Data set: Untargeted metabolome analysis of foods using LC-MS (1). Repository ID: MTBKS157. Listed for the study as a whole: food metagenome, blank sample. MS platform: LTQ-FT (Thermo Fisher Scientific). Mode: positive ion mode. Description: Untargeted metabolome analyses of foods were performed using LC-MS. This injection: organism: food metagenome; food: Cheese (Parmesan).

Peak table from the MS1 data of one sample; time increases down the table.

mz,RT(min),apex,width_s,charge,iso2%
1335.739,46.77,7.5e5,18,-,-
1307.998,46.77,6.2e5,13,-,-
1145.203,46.77,5.5e5,14,-,-
1121.751,46.77,5.2e5,18,-,-
1001.677,46.77,5.2e5,11,2,-
1027.893,46.77,4.8e5,8,-,-
1336.069,46.77,4.1e5,10,-,-
890.493,46.77,3.9e5,8,-,-
963.983,46.77,3.8e5,10,-,-
1001.428,46.77,2.9e5,10,-,-
1046.799,46.79,1.5e6,11,-,-
1046.198,46.79,8.6e5,15,1,-
768.615,46.79,7.5e5,11,-,-
768.816,46.79,6.8e5,10,-,-
1001.803,46.79,6.7e5,11,-,-
1001.554,46.79,6.0e5,11,-,-
1308.246,46.79,4.0e5,11,-,-
1045.998,46.79,3.6e5,10,-,-
992.998,46.79,3.4e5,8,-,-
1057.740,46.82,1.4e6,14,-,-
906.563,46.82,9.1e5,19,-,-
961.270,46.82,7.7e5,13,-,-
846.326,46.82,7.2e5,10,-,-
960.268,46.82,6.9e5,15,-,-
906.490,46.82,6.8e5,19,-,-
1334.903,46.82,5.5e5,11,3,-
768.414,46.82,4.2e5,6,-,-
977.374,46.82,3.0e5,15,-,-
1153.442,46.85,1.4e6,11,-,-
976.298,46.85,1.3e6,11,-,-
1057.657,46.85,1.3e6,13,-,-
1057.238,46.85,1.1e6,13,3,-
1153.894,46.85,1.0e6,14,-,-
1309.693,46.85,8.0e5,10,-,-
976.529,46.85,7.8e5,16,-,-
1409.317,46.85,7.7e5,13,3,-
238.106,46.85,5.1e5,36,-,-
769.016,46.85,4.7e5,11,-,-
906.420,46.85,4.5e5,13,-,-
1409.206,46.85,4.1e5,13,3,-
977.606,46.85,3.0e5,10,-,-
475.208,46.85,2.9e5,16,-,-
1280.358,46.85,2.6e5,6,-,-
976.068,46.87,1.1e6,8,-,-
1268.789,46.87,1.1e6,15,-,-
1409.427,46.87,1.1e6,13,3,-
1268.887,46.87,1.1e6,16,-,-
1123.026,46.87,1.1e6,13,-,-
976.452,46.87,1.0e6,18,-,-
846.192,46.87,7.8e5,10,-,-
1123.309,46.87,7.4e5,14,-,-
1322.164,46.87,7.2e5,10,3,-
1269.292,46.87,7.1e5,11,-,-
1269.191,46.87,6.7e5,8,-,-
1153.262,46.87,6.3e5,11,-,-
1057.156,46.87,6.0e5,10,3,-
975.911,46.87,4.6e5,10,-,-
906.349,46.87,4.3e5,16,2,-
1123.454,46.87,4.1e5,13,-,-
976.683,46.87,4.1e5,14,-,-
1122.739,46.90,1.3e6,10,-,-
976.144,46.90,1.3e6,11,-,-
976.374,46.90,1.2e6,10,-,-
992.123,46.90,1.0e6,14,-,-
1122.882,46.90,1.0e6,11,-,-
1190.145,46.90,1.0e6,11,-,-
906.632,46.90,9.7e5,16,-,-
991.955,46.90,8.8e5,13,3,-
906.776,46.90,8.4e5,14,-,-
1268.588,46.90,8.4e5,11,2,-
1153.987,46.90,8.3e5,13,-,-
1322.606,46.90,8.1e5,8,-,-
1322.275,46.90,7.9e5,13,-,-
915.960,46.90,7.8e5,11,-,-
1268.488,46.90,7.3e5,14,2,-
915.882,46.90,7.2e5,11,-,-
1310.030,46.90,7.2e5,10,-,-
991.869,46.90,7.0e5,14,3,-
1122.598,46.90,6.5e5,16,1,-
975.990,46.90,6.3e5,10,-,-
846.126,46.90,6.0e5,11,-,-
1081.766,46.90,4.8e5,8,-,-
1082.498,46.90,4.4e5,10,-,-
1153.246,46.90,4.3e5,14,-,-
1153.166,46.90,3.8e5,11,-,-
1309.529,46.90,3.0e5,13,3,-
1190.245,46.93,1.3e6,8,-,-
1153.350,46.93,1.2e6,14,-,-
1082.044,46.93,1.2e6,8,-,-
1082.316,46.93,1.1e6,11,2,-
1123.168,46.93,9.9e5,14,-,-
915.804,46.93,8.4e5,13,-,-
1082.403,46.93,8.2e5,10,-,-
1122.580,46.93,8.2e5,6,-,-
1154.077,46.93,7.1e5,13,1,-
992.374,46.93,6.7e5,10,-,-
1189.945,46.93,6.0e5,14,2,-
976.607,46.93,5.9e5,14,-,-
998.956,46.93,5.5e5,6,-,-
1487.558,46.93,4.9e5,8,-,-
915.573,46.93,4.9e5,13,-,-
1322.034,46.93,4.1e5,6,3,-
1189.839,46.93,3.6e5,8,2,-
1061.570,46.93,3.4e5,14,-,-
976.052,46.93,2.9e5,11,-,-
1082.133,46.95,9.6e5,14,-,-
1081.951,46.95,9.4e5,11,-,-
1082.225,46.95,8.4e5,14,-,-
992.039,46.95,8.2e5,16,-,-
906.706,46.95,7.0e5,18,-,-
1061.452,46.95,5.0e5,13,-,-
1077.128,46.95,4.9e5,8,-,-
1190.745,46.95,4.2e5,11,-,-
1116.238,46.95,3.7e5,21,-,-
1023.471,46.95,3.2e5,34,-,-
1487.428,46.95,2.7e5,10,-,-
1226.461,46.98,1.5e6,11,1,-
1361.845,46.98,1.2e6,14,1,-
1190.043,46.98,7.3e5,11,2,-
943.741,46.98,6.8e5,17,1,-
748.372,46.98,6.5e5,16,-,-
776.426,46.98,6.4e5,6,2,-
867.056,46.98,6.4e5,8,-,-
866.855,46.98,5.9e5,13,-,-
991.787,46.98,5.4e5,16,-,-
1083.256,46.98,4.7e5,8,-,-
1083.006,46.98,4.2e5,8,-,-
998.897,46.98,4.0e5,10,-,-
1126.791,46.98,3.8e5,13,-,-
1116.053,46.98,3.8e5,24,-,-
1225.763,47.01,1.1e6,16,-,-
1022.300,47.01,1.0e6,19,1,-
1443.755,47.01,6.8e5,13,3,-
1023.219,47.01,6.0e5,11,-,-
999.072,47.01,5.6e5,11,-,-
1023.381,47.01,5.0e5,14,-,-
1249.867,47.01,4.8e5,12,-,-
1136.336,47.01,4.7e5,14,-,-
1116.331,47.01,4.5e5,11,-,-
876.473,47.01,4.5e5,10,-,-
1136.613,47.01,4.5e5,12,-,-
944.664,47.01,4.3e5,8,-,-
1129.393,47.01,3.6e5,14,-,-
1364.071,47.01,3.5e5,23,-,-
1115.416,47.01,3.5e5,17,1,-
911.799,47.01,3.4e5,14,-,-
1115.227,47.03,1.1e6,11,-,-
875.973,47.03,1.0e6,20,-,-
1362.736,47.03,8.0e5,16,-,-
1225.661,47.03,5.3e5,20,-,-
866.656,47.03,4.9e5,11,-,-
1027.714,47.03,4.5e5,13,-,-
998.837,47.03,3.4e5,22,-,-
560.757,47.03,3.0e5,25,-,-
1245.971,47.06,1.5e6,15,-,-
1362.511,47.06,1.4e6,16,-,-
959.055,47.06,1.4e6,11,-,-
1362.623,47.06,1.3e6,17,-,-
876.260,47.06,9.3e5,20,-,-
1384.075,47.06,9.3e5,17,1,-
875.901,47.06,9.1e5,16,2,-
1226.564,47.06,9.0e5,16,-,-
831.112,47.06,8.8e5,11,-,-
1246.471,47.06,8.0e5,17,-,-
876.188,47.06,7.9e5,17,-,-
613.794,47.06,7.5e5,19,-,-
987.617,47.06,5.9e5,45,-,-
1114.234,47.06,5.4e5,11,-,-
924.248,47.06,4.3e5,19,2,-
1121.152,47.06,4.0e5,12,-,-
1027.803,47.06,3.7e5,8,-,-
920.664,47.06,3.2e5,25,-,-
1104.804,47.06,3.1e5,17,-,-
943.125,47.08,1.5e6,14,-,-
1132.786,47.08,1.4e6,23,-,-
943.663,47.08,1.4e6,9,-,-
1115.148,47.08,1.2e6,16,-,-
1132.698,47.08,1.1e6,17,-,-
1054.307,47.08,1.1e6,12,-,-
1114.327,47.08,1.0e6,14,1,-
1226.660,47.08,9.9e5,12,-,-
1021.550,47.08,8.3e5,16,-,-
857.175,47.08,7.9e5,12,2,-
817.841,47.08,7.2e5,17,-,-
844.047,47.08,6.5e5,8,-,-
959.131,47.08,6.0e5,17,-,-
789.159,47.08,5.7e5,21,-,-
1245.845,47.08,5.2e5,11,3,-
1225.249,47.08,4.3e5,9,-,-
1154.436,47.08,4.3e5,9,-,-
843.846,47.08,4.0e5,6,-,-
1077.214,47.08,3.9e5,20,-,-
394.584,47.08,3.8e5,20,-,-
844.246,47.08,3.6e5,9,-,-
450.503,47.08,2.7e5,57,-,-
1038.894,47.11,1.4e6,15,-,-
890.408,47.11,1.4e6,12,-,-
890.264,47.11,1.3e6,27,-,-
943.588,47.11,1.1e6,16,-,-
817.775,47.11,1.1e6,8,-,-
1038.978,47.11,1.0e6,15,-,-
952.194,47.11,9.1e5,8,3,-
1133.337,47.11,9.0e5,18,-,-
890.551,47.11,8.6e5,14,-,-
1246.252,47.11,8.3e5,17,-,-
817.708,47.11,7.8e5,14,-,-
890.119,47.11,6.8e5,22,-,-
830.979,47.11,6.8e5,6,3,-
1133.428,47.11,6.8e5,15,-,-
924.499,47.11,6.1e5,17,-,-
1038.142,47.11,5.7e5,11,-,-
952.084,47.11,5.3e5,9,1,-
875.829,47.11,5.0e5,16,-,-
1077.304,47.11,4.7e5,12,-,-
1405.405,47.11,3.6e5,8,3,-
1245.666,47.11,3.3e5,11,-,-
1071.092,47.14,1.4e6,11,2,-
1384.187,47.14,1.3e6,23,3,-
876.117,47.14,1.2e6,11,-,-
943.511,47.14,1.2e6,17,-,-
876.044,47.14,1.1e6,26,-,-
1246.372,47.14,1.1e6,14,-,-
890.339,47.14,1.0e6,11,-,-
1427.957,47.14,1.0e6,17,3,-
1115.239,47.14,8.9e5,14,-,-
1223.822,47.14,8.6e5,18,-,-
817.573,47.14,7.8e5,21,-,-
690.504,47.14,7.7e5,27,-,-
1071.970,47.14,7.7e5,14,-,-
817.640,47.14,6.4e5,20,3,-
650.852,47.14,6.1e5,12,-,-
789.145,47.14,6.0e5,28,-,-
1316.595,47.14,5.5e5,24,-,-
766.598,47.14,5.1e5,8,-,-
1301.702,47.14,4.9e5,12,-,-
1184.938,47.14,4.5e5,32,-,-
424.933,47.14,4.2e5,28,-,-
1058.232,47.14,4.0e5,11,-,-
830.848,47.14,3.8e5,6,-,-
831.382,47.14,3.2e5,9,-,-
460.344,47.14,3.1e5,25,-,-
502.192,47.14,3.0e5,22,-,-
1315.182,47.16,1.4e6,14,1,-
1384.743,47.16,1.4e6,14,-,-
1132.793,47.16,1.3e6,15,-,-
952.752,47.16,1.0e6,14,-,-
857.376,47.16,1.0e6,15,-,-
958.516,47.16,9.4e5,23,-,-
1315.682,47.16,9.2e5,14,-,-
1245.771,47.16,8.2e5,14,2,-
1039.057,47.16,6.6e5,20,-,-
831.046,47.16,6.5e5,17,-,-
1427.790,47.16,5.6e5,9,3,-
943.047,47.16,5.5e5,14,-,-
958.438,47.16,5.1e5,12,-,-
890.048,47.16,4.6e5,15,-,-
1246.666,47.16,4.4e5,11,-,-
1023.553,47.16,3.7e5,14,-,-
841.123,47.16,2.8e5,12,-,-
958.979,47.19,1.5e6,15,-,-
857.275,47.19,1.2e6,15,-,-
1132.609,47.19,8.9e5,15,-,-
857.577,47.19,8.0e5,15,-,-
890.622,47.19,7.0e5,17,-,-
1132.421,47.19,4.0e5,10,-,-
1070.967,47.19,3.7e5,14,-,-
1461.735,47.19,2.9e5,10,-,-
1124.639,47.21,1.3e6,14,1,-
876.788,47.21,1.2e6,17,3,-
857.476,47.21,9.6e5,12,-,-
1038.310,47.21,8.7e5,18,2,-
1383.964,47.21,7.1e5,15,3,-
1263.198,47.21,6.3e5,9,2,-
1132.516,47.21,6.0e5,12,-,-
987.448,47.21,5.8e5,40,-,-
1461.232,47.21,5.3e5,15,-,-
1011.160,47.21,4.8e5,8,-,-
831.182,47.24,9.5e5,14,-,-
1263.445,47.24,8.5e5,12,-,-
939.620,47.24,7.6e5,15,-,-
1155.267,47.24,7.3e5,13,-,-
1300.703,47.24,7.3e5,18,-,-
973.821,47.24,6.9e5,19,3,-
890.195,47.24,6.5e5,20,2,-
573.349,47.24,6.2e5,16,-,-
1040.138,47.24,4.4e5,11,-,-
1127.210,47.26,9.8e5,10,-,-
939.843,47.26,7.8e5,13,-,-
1155.600,47.26,6.9e5,13,-,-
1460.735,47.26,6.3e5,10,-,-
890.325,47.26,5.8e5,22,-,-
1263.949,47.26,5.8e5,12,-,-
990.375,47.26,5.5e5,13,-,-
1127.734,47.26,5.3e5,10,-,-
1155.937,47.26,3.8e5,8,-,-
994.834,47.29,1.5e6,10,-,-
1127.478,47.29,1.4e6,13,-,-
1207.939,47.29,1.2e6,13,-,-
1057.137,47.29,1.1e6,13,-,-
939.566,47.29,1.0e6,12,-,-
890.219,47.29,7.7e5,7,-,-
994.038,47.29,7.3e5,16,-,-
974.825,47.29,5.7e5,16,-,-
990.518,47.29,5.6e5,16,-,-
994.657,47.29,5.2e5,13,-,-
1207.647,47.29,4.5e5,25,2,-
1155.102,47.29,3.7e5,9,3,-
1127.605,47.31,1.1e6,7,-,-
1056.821,47.31,9.9e5,7,-,-
1057.010,47.31,9.9e5,21,-,-
1207.727,47.31,9.7e5,18,-,-
1207.794,47.31,9.6e5,7,-,-
1208.015,47.31,9.5e5,7,-,-
890.378,47.31,9.2e5,10,-,-
994.776,47.31,8.0e5,16,-,-
939.788,47.31,7.4e5,9,-,-
1207.872,47.31,6.8e5,10,-,-
990.804,47.31,6.1e5,12,-,-
1208.088,47.31,4.9e5,13,-,-
1096.406,47.31,4.8e5,9,-,-
1408.847,47.31,4.5e5,10,-,-
995.302,47.31,4.0e5,10,-,-
990.231,47.31,3.8e5,13,-,-
1408.930,47.31,3.7e5,12,-,-
995.070,47.34,1.4e6,10,-,-
1127.277,47.34,1.2e6,13,-,-
1057.075,47.34,1.2e6,15,-,-
1412.441,47.34,1.0e6,15,1,-
1077.125,47.34,7.5e5,19,-,-
995.244,47.34,5.7e5,15,-,-
1037.224,47.34,5.6e5,12,-,-
890.168,47.34,5.3e5,18,-,-
939.896,47.34,5.1e5,10,-,-
1185.139,47.34,4.8e5,26,-,-
1208.068,47.34,4.7e5,16,-,-
1127.411,47.36,1.4e6,19,-,-
1127.549,47.36,1.3e6,13,1,-
1060.334,47.36,1.3e6,13,-,-
1127.345,47.36,1.2e6,18,3,-
1056.950,47.36,1.1e6,13,-,-
995.187,47.36,8.7e5,16,-,-
994.717,47.36,8.0e5,18,-,-
1127.809,47.36,7.7e5,10,-,-
976.022,47.36,6.6e5,12,2,-
1057.263,47.36,6.5e5,13,-,-
1300.630,47.36,6.1e5,15,-,-
1057.320,47.36,5.9e5,7,-,-
1127.897,47.36,5.7e5,9,-,-
1131.336,47.36,5.3e5,7,-,-
1300.550,47.36,5.3e5,12,-,-
1348.911,47.36,4.1e5,53,-,-
957.283,47.36,3.6e5,12,-,-
647.323,47.36,3.5e5,9,-,-
986.912,47.36,3.0e5,10,-,-
751.767,47.36,2.9e5,6,-,-
789.093,47.38,1.1e6,19,-,-
900.913,47.38,9.0e5,16,-,-
1077.492,47.38,8.6e5,10,-,-
1216.912,47.38,7.5e5,9,-,-
1085.854,47.38,6.7e5,21,-,-
632.858,47.38,6.7e5,13,2,-
1207.580,47.38,6.7e5,10,-,-
987.949,47.38,6.4e5,28,-,-
845.858,47.38,6.2e5,12,-,-
939.953,47.38,6.1e5,16,-,-
1126.391,47.38,5.8e5,18,-,-
911.801,47.38,5.3e5,21,-,-
1409.183,47.38,5.3e5,10,-,-
1184.736,47.38,4.9e5,16,-,-
1037.056,47.38,4.6e5,10,-,-
788.958,47.38,4.4e5,19,-,-
394.586,47.38,4.1e5,23,-,-
846.744,47.38,3.8e5,12,-,-
480.490,47.38,3.0e5,96,-,-
562.509,47.38,2.9e5,53,-,-
1412.777,47.41,1.3e6,13,1,-
995.010,47.41,1.1e6,15,-,-
613.801,47.41,9.0e5,23,-,-
900.710,47.41,8.5e5,10,-,-
1126.140,47.41,8.1e5,21,-,-
1077.582,47.41,7.7e5,23,-,-
1127.748,47.41,6.8e5,9,-,-
740.087,47.41,6.3e5,16,-,-
987.034,47.41,6.3e5,21,1,-
848.065,47.41,6.1e5,12,-,-
911.955,47.41,5.7e5,21,-,-
739.901,47.41,5.5e5,15,-,-
394.595,47.41,4.8e5,13,-,-
1169.231,47.41,4.6e5,10,-,-
1315.707,47.41,4.2e5,12,-,-
841.122,47.41,3.1e5,26,-,-
564.717,47.41,2.7e5,22,-,-
1182.836,47.43,1.4e6,12,-,-
789.294,47.43,1.3e6,13,-,-
1125.887,47.43,1.1e6,10,-,-
613.786,47.43,9.1e5,47,-,-
690.513,47.43,8.9e5,27,-,-
1059.330,47.43,8.5e5,13,-,-
911.032,47.43,7.3e5,18,-,-
910.107,47.43,7.1e5,21,-,-
